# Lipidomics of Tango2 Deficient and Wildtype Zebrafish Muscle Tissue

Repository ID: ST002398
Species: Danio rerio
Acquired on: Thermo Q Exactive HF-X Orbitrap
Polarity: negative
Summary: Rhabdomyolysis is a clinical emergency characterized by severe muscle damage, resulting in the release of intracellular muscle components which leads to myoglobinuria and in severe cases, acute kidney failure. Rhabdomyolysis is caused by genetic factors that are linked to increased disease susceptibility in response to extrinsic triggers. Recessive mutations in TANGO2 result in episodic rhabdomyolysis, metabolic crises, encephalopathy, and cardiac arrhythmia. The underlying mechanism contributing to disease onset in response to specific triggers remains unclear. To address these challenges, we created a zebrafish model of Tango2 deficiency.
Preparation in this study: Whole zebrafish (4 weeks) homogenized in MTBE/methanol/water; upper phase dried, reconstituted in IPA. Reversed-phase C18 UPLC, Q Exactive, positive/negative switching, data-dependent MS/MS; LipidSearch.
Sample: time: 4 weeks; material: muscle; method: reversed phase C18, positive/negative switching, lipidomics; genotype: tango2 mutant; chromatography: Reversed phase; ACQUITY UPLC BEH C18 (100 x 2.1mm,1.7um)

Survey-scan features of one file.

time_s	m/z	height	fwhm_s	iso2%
713	777.7386	5.5e5	5	-
713	207.1390	5.4e5	183	-
713	1131.7943	4.8e5	10	-
713	763.7225	4.7e5	22	-
713	218.9139	4.1e5	20	-
713	808.5161	2.6e5	11	-
713	263.8899	2.2e5	20	-
713	261.7756	1.8e5	20	-
713	269.0024	1.7e5	9	-
714	1263.8357	1.2e6	7	-
714	804.3772	7.4e5	5	-
714	806.3719	7.2e5	5	-
714	608.5654	6.7e5	7	-
714	730.3433	2.6e5	8	-
714	395.0122	2.3e5	31	-
714	750.5181	2.1e5	8	-
714	680.0296	1.9e5	8	-
714	263.7724	1.9e5	11	-
715	838.5118	4.7e5	5	-
715	266.9869	3.0e5	38	-
715	527.4489	3.0e5	5	-
715	254.9867	2.3e5	60	-
715	826.5613	2.0e5	5	-
717	754.3601	9.4e5	8	106
717	796.5528	6.5e5	7	-
717	819.6648	6.0e5	7	-
717	782.3742	5.6e5	15	-
717	780.3772	5.3e5	8	-
717	830.5480	4.2e5	5	-
717	758.3566	4.1e5	5	-
717	1038.7208	3.9e5	16	-
717	728.3443	3.6e5	7	-
717	801.6646	3.6e5	19	-
717	650.5756	3.5e5	7	-
717	819.7487	3.4e5	18	-
717	604.5708	3.3e5	10	-
717	813.5450	3.3e5	8	-
718	863.6915	9.2e5	5	-
718	803.6691	7.5e5	12	-
718	920.6550	4.8e5	9	-
